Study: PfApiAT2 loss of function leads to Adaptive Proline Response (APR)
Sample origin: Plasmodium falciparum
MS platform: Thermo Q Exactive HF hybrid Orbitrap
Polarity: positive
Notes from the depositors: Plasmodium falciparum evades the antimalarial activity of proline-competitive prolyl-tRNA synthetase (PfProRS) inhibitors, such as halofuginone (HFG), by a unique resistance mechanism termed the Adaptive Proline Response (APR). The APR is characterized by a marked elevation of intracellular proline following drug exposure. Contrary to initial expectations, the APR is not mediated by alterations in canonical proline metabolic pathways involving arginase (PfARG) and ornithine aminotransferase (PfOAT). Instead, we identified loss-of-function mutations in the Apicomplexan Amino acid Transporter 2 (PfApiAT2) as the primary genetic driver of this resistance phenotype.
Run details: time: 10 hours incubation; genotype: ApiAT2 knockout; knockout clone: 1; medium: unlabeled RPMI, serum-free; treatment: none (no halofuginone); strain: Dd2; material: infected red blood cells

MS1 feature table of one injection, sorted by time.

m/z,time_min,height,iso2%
713.064,4.59,2.6e5,-
348.325,4.60,2.1e5,-
159.030,4.60,4.5e5,-
626.520,4.60,3.0e5,-
599.503,4.61,1.2e6,-
86.096,4.61,5.9e5,-
627.533,4.61,4.5e5,-
597.487,4.61,3.0e5,-
172.060,4.61,2.8e5,-
334.354,4.61,2.4e5,-
187.218,4.61,1.2e6,-
130.050,4.61,7.5e5,-
140.053,4.61,2.2e5,-
312.362,4.61,3.0e5,-
102.091,4.62,2.0e5,-
600.506,4.62,4.9e5,-
217.088,4.63,2.5e5,-
190.071,4.63,5.7e5,-
136.021,4.63,2.0e5,-
118.065,4.64,1.1e6,-
577.518,4.64,8.4e5,-
573.486,4.64,3.7e5,-
220.081,4.64,3.3e5,-
215.088,4.64,2.5e5,-
170.154,4.65,3.6e5,-
86.095,4.65,5.0e5,-
359.305,4.65,2.7e5,-
339.288,4.65,2.3e5,-
341.304,4.65,2.1e5,-
187.218,4.65,1.5e6,-
83.576,4.65,1.0e6,-
575.502,4.65,9.2e5,-
362.341,4.65,6.5e5,-
444.056,4.65,4.2e5,-
284.347,4.65,3.9e5,-
360.362,4.65,2.7e5,-
272.294,4.65,2.4e5,-
285.046,4.65,2.1e5,-
234.221,4.65,1.9e5,-
313.273,4.66,5.9e5,-
